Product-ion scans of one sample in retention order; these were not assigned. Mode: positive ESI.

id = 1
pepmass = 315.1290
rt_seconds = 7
149.057 1000
150.061 173
120.981 108
246.928 96
274.993 87
136.930 77
147.039 77
193.005 77
194.860 77
195.099 71
218.931 71
257.023 71
228.953 68
196.946 65
233.049 65
244.978 65
264.834 62
214.953 59
254.945 59
271.096 59
125.095 56
252.940 50

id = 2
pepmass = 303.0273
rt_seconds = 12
261.005 1000
218.983 345
262.005 339
200.971 287
214.999 158
242.995 149
263.003 146
182.961 136
233.003 90
275.031 89
184.962 84
235.956 84
235.005 80
241.994 74
220.978 73
236.959 72
219.982 67
221.993 67
198.936 64
202.973 64
250.933 64
201.970 58
190.986 48
196.992 47
243.996 47
256.974 47
276.042 45
182.941 43

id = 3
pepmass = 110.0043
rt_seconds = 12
110.004 1000
82.008 671
86.987 616
100.020 592
104.999 560
96.984 162
83.007 118
105.999 56
87.988 52
101.022 37
89.010 24

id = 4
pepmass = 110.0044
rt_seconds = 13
110.004 1000
105.000 743
86.987 706
82.008 526
100.019 419
83.009 125
88.016 103
105.999 96
101.019 81

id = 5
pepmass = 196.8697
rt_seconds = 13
196.872 1000
136.042 115
114.063 43
172.944 41
132.001 32
98.984 30

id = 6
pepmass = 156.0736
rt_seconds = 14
156.074 1000
110.065 368
111.056 76
136.923 58
93.044 53
146.026 38
83.055 36
110.004 36
116.067 33

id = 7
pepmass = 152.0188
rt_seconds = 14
76.069 1000
152.019 563
128.011 33
111.000 29
90.963 23
78.074 22
76.099 21
77.070 21

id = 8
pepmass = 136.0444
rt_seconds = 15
136.045 1000
76.072 16

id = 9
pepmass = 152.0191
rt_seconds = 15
76.070 1000
152.018 406
92.970 42
109.995 42
77.067 28

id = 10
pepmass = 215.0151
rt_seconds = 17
215.015 1000
200.101 44
158.070 34
133.046 27
157.095 23
179.058 22
84.076 20
206.128 18
173.131 18
213.114 18
76.070 16
169.098 15
199.114 15
166.085 14
109.007 13
129.127 13
151.062 13
152.062 13
132.956 13
198.079 12
198.104 12
167.990 12
142.084 10
185.053 10
116.067 9
154.048 9
170.078 9
175.122 9

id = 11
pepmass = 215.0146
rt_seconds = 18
215.016 1000
158.080 290
200.099 137
175.115 116
175.143 104
130.084 102
182.091 50
113.067 49
179.051 49
126.085 42
154.128 38
182.136 30
185.084 30
156.072 29
196.063 29
115.083 28
157.103 27
157.985 27
169.014 27
196.970 25
76.068 24
114.123 23
169.989 23
76.015 22
169.129 22
186.071 22
143.010 21
99.038 20

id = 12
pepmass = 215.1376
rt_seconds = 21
215.137 1000
168.110 109
136.072 70
197.088 23
137.073 19
169.113 17
151.088 15
149.066 14
199.101 13
183.078 13
196.074 13
213.124 12
81.026 12
84.075 11
162.033 11
179.053 11
144.102 11
173.037 10
178.084 10
122.062 10
192.132 10
153.138 10
161.022 10
170.092 10
128.068 9
153.062 9
198.091 9
202.981 8

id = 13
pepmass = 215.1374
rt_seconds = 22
215.137 1000
136.072 81
168.114 41
170.111 26
107.054 19
119.043 17
136.103 17
198.105 16
122.062 15
128.080 15
131.053 14
150.055 14
198.038 14
91.054 14
117.069 14
152.086 14
152.068 13
169.116 13
116.068 12
179.068 11
118.083 11
180.064 11
156.097 10
178.065 10
135.077 10
212.983 10
187.094 9
197.099 9

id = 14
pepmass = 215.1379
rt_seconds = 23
215.138 1000
136.073 116
137.068 50
151.025 49
197.101 36
139.113 28
156.068 27
99.045 26
196.074 25
122.050 24
170.012 23
128.103 22
153.096 21
119.046 20
162.054 20
170.080 20
168.110 20
213.099 20
152.068 18
213.121 18
126.088 17
112.070 16
127.076 16
155.076 16
187.085 16
131.021 15
199.069 15
125.057 14

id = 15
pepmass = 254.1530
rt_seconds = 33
195.111 1000
194.128 109
196.114 84
167.115 65
212.138 64
237.136 51
166.130 49
148.109 42
168.119 37
125.068 36
130.046 31
194.042 21

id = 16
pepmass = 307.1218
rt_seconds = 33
164.079 1000
307.122 432
144.043 398
122.066 226
165.085 125
175.018 121
244.153 106
285.012 37
145.055 33
114.062 21
291.079 20

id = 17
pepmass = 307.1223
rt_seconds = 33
164.079 1000
144.045 446
307.122 276
122.068 263
165.080 131
244.155 87
145.048 52
207.046 34
126.017 32
257.130 31
285.009 31
174.044 30
265.985 29
113.052 28
174.104 28
303.022 28
173.073 26
169.111 24
217.107 24
247.128 24
273.107 24
288.125 23
291.892 23
123.071 22
132.008 22
175.019 22
115.032 21
166.082 21

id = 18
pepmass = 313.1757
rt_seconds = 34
313.176 1000
114.063 377
169.131 242
149.057 109
100.070 101
183.055 50
298.051 50
280.038 47
181.053 39
296.162 33
122.025 32
225.114 31
270.143 31
120.005 30
175.024 30
134.027 29
160.057 29
198.110 29
116.068 27
96.047 26
218.990 26
84.075 25
223.072 25
256.054 24
127.115 23
180.063 23
253.040 23
257.046 23

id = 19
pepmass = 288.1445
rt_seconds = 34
288.144 1000
229.066 165
85.025 154
269.113 101
187.091 71
183.125 47
115.069 45
263.058 45
109.027 44
186.012 43
227.061 41
271.035 40
171.073 39
209.046 38
134.054 35
169.097 35
183.010 35
167.058 34
241.060 33
85.007 31
155.028 31
240.932 31
286.217 30
112.075 29
144.050 29
147.999 29
154.041 29
159.087 29

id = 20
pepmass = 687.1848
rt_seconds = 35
189.036 1000
355.087 531
207.049 137
356.090 101
190.037 78
167.053 43
521.141 42

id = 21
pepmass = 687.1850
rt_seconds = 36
189.036 1000
355.087 563
207.048 119
356.088 112
167.052 31
190.042 26
357.088 26

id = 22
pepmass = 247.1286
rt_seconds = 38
118.083 1000
247.131 735
230.100 258
184.095 219
130.047 122
84.039 86
184.060 83
119.085 73
133.065 67
207.085 59
230.074 56
168.087 46
85.042 43
132.082 43
151.029 43
139.066 42
149.095 42
123.090 41
150.054 41
202.077 41
188.115 39
231.108 39
144.047 38
174.022 38
150.017 36
87.097 35
240.141 34
102.051 32

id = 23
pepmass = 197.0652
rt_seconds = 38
197.064 1000
171.086 560
156.060 108
105.035 69
150.097 68
179.053 65
154.067 52
106.031 49
137.032 49
98.071 43
137.058 36
131.049 33
158.048 33
152.068 32
168.063 31
179.089 29
136.072 28
154.044 28
163.039 28
171.039 28
173.002 28
114.067 25
183.040 25
98.979 24
155.002 23
182.035 21

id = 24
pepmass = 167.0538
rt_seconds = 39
167.054 1000
120.077 385
121.080 44
110.031 40
149.057 21
131.046 11

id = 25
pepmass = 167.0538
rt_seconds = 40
167.054 1000
120.077 354
121.080 53
110.030 29
149.058 24
131.045 13

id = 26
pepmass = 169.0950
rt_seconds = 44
169.096 1000
122.078 47
98.057 41
152.037 40
132.065 36
152.006 36
122.046 34
153.040 34
111.041 33
124.033 31
139.021 27
150.035 26
125.066 23

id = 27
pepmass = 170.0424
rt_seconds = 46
124.035 1000
170.042 751
95.008 664
152.032 407
94.023 71
125.039 64
96.011 22

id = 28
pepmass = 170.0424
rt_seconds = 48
124.035 1000
170.043 804
95.008 713
152.032 469
94.023 68
125.039 31

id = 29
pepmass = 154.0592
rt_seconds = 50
112.046 1000
97.035 78
111.077 72
139.011 66
142.965 66
125.952 50

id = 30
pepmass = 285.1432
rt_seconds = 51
154.058 1000
180.099 284
285.147 206
227.104 179
112.045 98
116.065 57
214.085 57
225.123 53
181.101 49
267.127 35
181.061 32
128.067 31
229.107 28
239.141 27
160.006 25
131.090 25
164.130 25
130.085 23
155.063 23
153.052 22

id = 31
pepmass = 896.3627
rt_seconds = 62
204.085 1000
350.145 222
512.194 207
496.210 198
366.141 179
255.104 145
205.085 130
604.246 111
186.072 108
621.066 108
181.070 105
401.162 102
274.099 93
366.174 93
725.101 89
138.048 86
351.149 86
448.052 86
522.991 86
256.136 80
367.117 80
510.046 80
354.163 77
458.190 77
701.086 77
608.001 74
653.175 74
750.299 71

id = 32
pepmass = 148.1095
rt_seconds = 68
148.109 1000
129.042 123
131.082 64
128.954 61

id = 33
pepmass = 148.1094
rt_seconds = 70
148.109 1000
101.056 144
105.029 45
74.949 39
133.077 30

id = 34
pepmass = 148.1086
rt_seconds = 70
148.109 1000
129.053 147
133.078 86
87.037 57
105.029 57
146.098 54
103.073 52
96.991 38

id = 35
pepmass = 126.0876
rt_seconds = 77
126.087 1000
99.038 234
98.050 84
99.020 40
84.952 26

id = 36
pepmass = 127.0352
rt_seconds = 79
127.035 1000
99.039 755
109.024 60
81.028 50
100.043 36
117.055 19

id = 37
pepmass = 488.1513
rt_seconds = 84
205.095 1000
188.070 799
284.061 195
146.056 159
189.071 113
206.102 77
238.056 62
242.047 62
159.092 56
286.066 52
244.054 45
225.024 42
186.022 36
458.071 36
244.033 31
323.020 31
239.063 30
205.062 29
273.014 29
190.068 28
197.049 28
132.042 27
331.998 27
287.057 26
331.013 26
160.110 25
170.060 25
255.082 25

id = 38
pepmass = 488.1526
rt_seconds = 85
188.067 1000
205.096 824
284.060 303
206.098 260
197.064 148
242.050 114
238.060 91
146.060 80
196.051 62
144.075 52
189.068 52
153.002 44
402.076 42
205.067 39
115.051 38
244.059 38
206.029 36
317.162 35
393.149 34
190.079 33
197.006 32
224.023 30
267.052 30
132.078 29
249.090 29
306.024 29
142.063 28
239.036 28

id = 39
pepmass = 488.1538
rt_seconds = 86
188.068 1000
205.097 734
284.063 187
238.053 144
189.074 132
196.052 120
146.053 108
266.054 85
286.139 67
466.037 61
485.041 59
255.084 58
306.039 51
311.068 51
286.057 49
420.080 49
177.054 48
242.044 46
159.086 43
160.086 43
411.079 40
130.047 39
484.042 39
197.079 36
207.114 36
328.042 36
404.089 36
224.008 34

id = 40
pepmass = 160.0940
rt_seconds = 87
76.034 1000
85.060 921
160.092 670
141.049 150
113.056 122
95.046 69
85.034 60
114.090 60
77.036 57
86.060 55
131.974 48
133.073 43
141.089 43

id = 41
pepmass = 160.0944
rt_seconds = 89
76.033 1000
85.060 971
160.093 605
86.066 140
142.058 78
114.081 69
144.059 69
132.079 44
85.096 39

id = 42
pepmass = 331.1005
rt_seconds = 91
149.056 1000
155.064 222
199.024 190
241.100 123
331.098 87
214.973 79
219.138 52
213.076 51
157.070 48
159.043 44
315.034 43
144.098 41
196.026 33
205.103 33
134.061 32
275.173 32
116.070 30
148.861 30
169.016 30
215.104 30
241.004 29
275.068 29
320.101 29
137.064 28
162.998 28
283.098 28
287.991 28
242.121 26

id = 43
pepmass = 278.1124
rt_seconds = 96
278.109 1000
190.093 257
191.095 121
86.026 93
213.922 93
255.038 93
191.072 90
196.963 82
198.981 72
236.096 72
97.054 64
224.104 64
261.071 64
236.130 62
167.079 59
226.039 57
81.026 54
254.884 46
216.102 44
244.082 44
235.106 41

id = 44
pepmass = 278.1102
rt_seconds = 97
278.111 1000
190.091 110
206.975 104
254.934 104
205.042 101
213.926 85
261.096 85
261.064 82
217.022 79
219.066 79
259.975 79
259.043 72
114.063 69
130.050 69
218.077 69
232.044 69
181.085 66
247.032 66
258.153 66
138.933 53
199.922 53
233.127 53
255.026 50

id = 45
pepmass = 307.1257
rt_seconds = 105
307.126 1000
248.046 166
290.097 161
287.147 72
178.939 65
207.115 59
218.151 59
249.052 59
300.046 57
244.963 54
192.103 52
236.054 52
179.072 50
221.016 50
161.073 48
263.110 48
287.978 48
262.100 46
264.964 46
164.033 44
190.085 44
272.045 44
258.859 41
247.036 39
260.034 37
274.106 35
287.043 35

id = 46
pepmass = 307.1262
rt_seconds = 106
307.126 1000
248.050 252
290.103 224
282.025 176
179.066 170
160.075 142
305.163 91
245.098 88
181.072 68
247.084 68
279.044 68
291.129 68
200.084 65
202.992 65
187.122 62
213.099 62
152.038 59
236.994 57
247.008 57
195.009 54
224.142 51
227.020 51
277.055 51
151.073 48
238.042 45
289.273 45

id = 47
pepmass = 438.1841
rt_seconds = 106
211.055 1000
274.092 586
126.052 490
204.087 471
167.034 268
186.076 206
121.024 167
422.221 148
219.132 145
366.137 135
292.102 93
367.140 84
150.049 70
238.066 70
424.224 65
197.048 61
182.041 59
423.232 55
132.097 53
179.031 52
214.069 50
215.044 50
275.116 50
84.042 49
133.101 49
263.050 49
416.962 49
169.131 47

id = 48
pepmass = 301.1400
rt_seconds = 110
129.060 1000
130.045 465
101.062 417
205.042 382
238.104 382
283.124 375
172.093 368
284.116 326
285.008 326
85.024 306
126.051 299
173.101 271
154.081 257
195.119 257
142.020 236
283.078 222
84.039 215
137.074 215
97.060 208
137.056 208
147.069 208
137.102 201
217.013 201
93.063 194
192.064 194
81.065 188
155.065 174
187.035 167

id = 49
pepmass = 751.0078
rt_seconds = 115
751.006 1000
286.141 75
717.400 51
283.096 41
346.121 37
605.388 36
507.251 35
614.302 35
306.186 34
152.067 33
581.940 33
540.200 32
488.064 31
226.078 29
290.110 29
300.115 28
595.050 28
309.151 27
613.969 27
696.273 27
697.328 27
737.955 27
189.083 26
208.071 26
279.069 26
323.119 26
615.303 26
285.131 25

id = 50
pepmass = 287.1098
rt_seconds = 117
287.109 1000
141.089 92
263.234 82
177.101 73
105.065 67
219.097 58
130.047 56
194.089 54
269.157 54
168.065 52
95.081 49
211.111 49
226.049 47
247.099 47
140.106 45
145.073 45
202.130 45
251.137 45
285.142 45
147.072 43
246.052 43
198.055 39
206.035 39
240.141 39
272.005 39
285.226 39
227.093 37
241.064 37

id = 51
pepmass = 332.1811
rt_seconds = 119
187.106 1000
149.056 563
215.101 413
157.046 122
118.082 117
168.063 108
188.106 98
197.128 81
150.060 80
175.088 76
221.088 75
149.013 73
106.042 72
187.077 66
324.155 61
279.096 55
141.098 51
170.133 47
170.072 39
225.118 39
257.155 39
298.116 39
330.142 39
171.097 37
201.102 37
240.085 37
330.200 37
121.027 36

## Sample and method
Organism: Homo sapiens
Mass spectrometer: maXis
Clinical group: healthy
Material: urine
Title: DrugMetabolism
